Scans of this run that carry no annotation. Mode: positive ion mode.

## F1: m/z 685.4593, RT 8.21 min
81.0377 / 280
87.0500 / 586
99.0857 / 383
103.0428 / 338
108.0891 / 204
115.0738 / 202
117.0967 / 999
118.0964 / 171
137.1111 / 188
147.0695 / 198
157.1084 / 437
157.1265 / 448
172.0959 / 129
175.1375 / 608
186.1259 / 348
205.1099 / 149
233.1803 / 512
234.1817 / 131
255.1593 / 152
303.1443 / 176
313.2040 / 235
331.2126 / 275
361.1864 / 143
389.2521 / 350
419.2244 / 467
447.2924 / 309
477.2738 / 289
478.2729 / 222
505.3291 / 173
535.3114 / 406
593.3535 / 404
651.3929 / 341
652.3983 / 187
656.4385 / 218
656.9426 / 229

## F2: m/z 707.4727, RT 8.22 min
81.0367 / 190
99.0859 / 370
103.0435 / 471
108.0905 / 257
115.0820 / 221
117.0951 / 999
118.0992 / 179
131.0747 / 281
133.0886 / 132
157.1091 / 212
157.1263 / 462
163.1017 / 259
175.1374 / 657
186.1288 / 567
191.0942 / 128
233.1793 / 373
244.1727 / 135
313.1935 / 156
331.2121 / 352
347.1683 / 134
371.2436 / 168
389.2490 / 190
405.2095 / 165
447.2993 / 235
463.2507 / 421
505.3320 / 230
521.2917 / 223
563.3841 / 163
579.3309 / 328
637.3799 / 342
638.3794 / 119
678.4559 / 259
695.4208 / 367
696.4227 / 265
704.7976 / 135
705.4413 / 299

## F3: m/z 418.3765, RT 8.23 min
81.0769 / 140
95.0911 / 369
107.0909 / 168
109.1056 / 245
121.1067 / 409
123.1210 / 179
133.1055 / 267
135.1214 / 436
137.1378 / 219
145.1053 / 152
147.1220 / 562
149.1358 / 375
159.1222 / 149
161.1367 / 350
163.1531 / 212
173.1363 / 146
175.1533 / 335
187.1516 / 234
189.1676 / 154
201.1682 / 184
215.1810 / 164
246.1888 / 118
255.2147 / 159
256.2128 / 113
257.2277 / 123
270.2259 / 149
283.2440 / 203
288.2353 / 145
298.2588 / 139
316.2654 / 206
367.3396 / 432
368.3441 / 137
382.3508 / 408
383.3544 / 184
400.3607 / 999
401.3640 / 281

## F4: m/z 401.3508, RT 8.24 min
81.0767 / 63
95.0911 / 73
97.0703 / 619
107.0906 / 85
109.0698 / 999
109.1063 / 91
110.0723 / 68
119.0909 / 49
121.1063 / 88
123.0850 / 154
123.1214 / 53
133.1062 / 73
135.1213 / 60
145.1056 / 56
147.1209 / 107
149.1363 / 76
159.1220 / 89
161.1366 / 66
163.1171 / 68
163.1522 / 49
173.1380 / 53
175.1527 / 67
177.1325 / 110
185.1380 / 49
187.1531 / 54
189.1670 / 39
203.1836 / 48
217.1629 / 44
253.1978 / 43
271.2074 / 53
281.2314 / 48
299.2408 / 152
300.2459 / 42
365.3229 / 71
383.3328 / 259
384.3388 / 74

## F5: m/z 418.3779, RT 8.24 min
81.0752 / 137
93.0743 / 142
95.0911 / 360
107.0917 / 290
109.1068 / 281
111.1217 / 158
119.0908 / 168
121.1057 / 345
123.1203 / 226
133.1052 / 271
135.1219 / 387
137.1381 / 179
145.1043 / 143
147.1212 / 470
149.1372 / 479
159.1208 / 211
161.1375 / 462
163.1524 / 131
175.1517 / 327
176.1529 / 138
187.1532 / 225
201.1673 / 163
203.1805 / 183
205.1968 / 125
213.1710 / 116
215.1869 / 136
259.2441 / 114
270.2254 / 153
283.2459 / 168
288.2346 / 271
298.2565 / 215
316.2656 / 186
367.3359 / 342
382.3475 / 459
400.3610 / 999
401.3629 / 258

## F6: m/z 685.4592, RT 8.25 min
103.0452 / 243
103.0791 / 251
117.0936 / 999
131.0755 / 834
147.0713 / 213
157.1086 / 546
157.1275 / 640
175.1391 / 613
186.1265 / 362
205.1097 / 205
215.1528 / 278
233.1774 / 510
313.1978 / 292
389.2583 / 373
447.2997 / 551
477.2743 / 232
535.3104 / 362
593.3549 / 432
594.3461 / 216
625.4185 / 238
651.3973 / 319
656.4385 / 435

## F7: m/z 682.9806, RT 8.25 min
99.0855 / 288
103.0465 / 347
108.0931 / 222
117.0960 / 999
157.1072 / 435
157.1272 / 507
175.1354 / 689
186.1290 / 322
233.1756 / 344
361.1887 / 279
371.2388 / 276
389.2501 / 310
419.2249 / 475
679.4675 / 336
679.7567 / 219
681.4250 / 401

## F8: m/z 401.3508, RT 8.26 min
81.0760 / 70
93.0755 / 37
95.0909 / 93
97.0702 / 651
98.0736 / 44
105.0752 / 44
107.0904 / 71
109.0698 / 999
109.1062 / 64
110.0731 / 73
119.0903 / 46
121.1059 / 87
123.0853 / 189
123.1216 / 51
133.1057 / 69
135.1211 / 91
137.1377 / 39
145.1062 / 62
147.1214 / 86
149.1375 / 71
159.1218 / 76
161.1367 / 70
163.1162 / 57
173.1371 / 53
175.1525 / 66
177.1315 / 97
185.1368 / 41
187.1521 / 38
191.1470 / 39
253.1993 / 48
271.2088 / 66
281.2295 / 41
299.2394 / 140
365.3229 / 82
383.3340 / 232
384.3367 / 61

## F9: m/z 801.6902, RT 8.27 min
97.0705 / 50
109.0696 / 37
299.2393 / 35
383.3323 / 119
401.3441 / 999
402.3473 / 324
403.3478 / 43

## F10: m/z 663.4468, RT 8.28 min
87.0509 / 611
99.0858 / 572
115.0792 / 427
117.0966 / 999
131.0750 / 824
175.1379 / 771
233.1774 / 427
433.2474 / 557
447.2965 / 480
660.4242 / 538
661.4497 / 495

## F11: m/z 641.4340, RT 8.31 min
108.0922 / 588
117.0960 / 870
133.0932 / 597
175.1374 / 411
177.1152 / 359
186.1199 / 381
389.2537 / 545
505.3358 / 337
581.7310 / 411
582.0522 / 999
612.9112 / 419

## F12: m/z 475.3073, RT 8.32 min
251.0501 / 999
252.0542 / 114
307.1113 / 777
308.1184 / 246
363.1762 / 818
364.1758 / 190
419.2335 / 53
420.2408 / 57
472.3337 / 61
473.3259 / 94

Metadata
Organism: Mus musculus
Instrument: impact
Latitude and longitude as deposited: 32.84 N, 117.26 W
Time: day 21 post-infection
Health: Chagas disease (infected)
Material: feces
Treatment: Trypanosoma cruzi infection (CL+Luc)
Infection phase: post
Extract: 50% methanol
Method: LC-MS C18 positive ESI, maXis Impact
Accession: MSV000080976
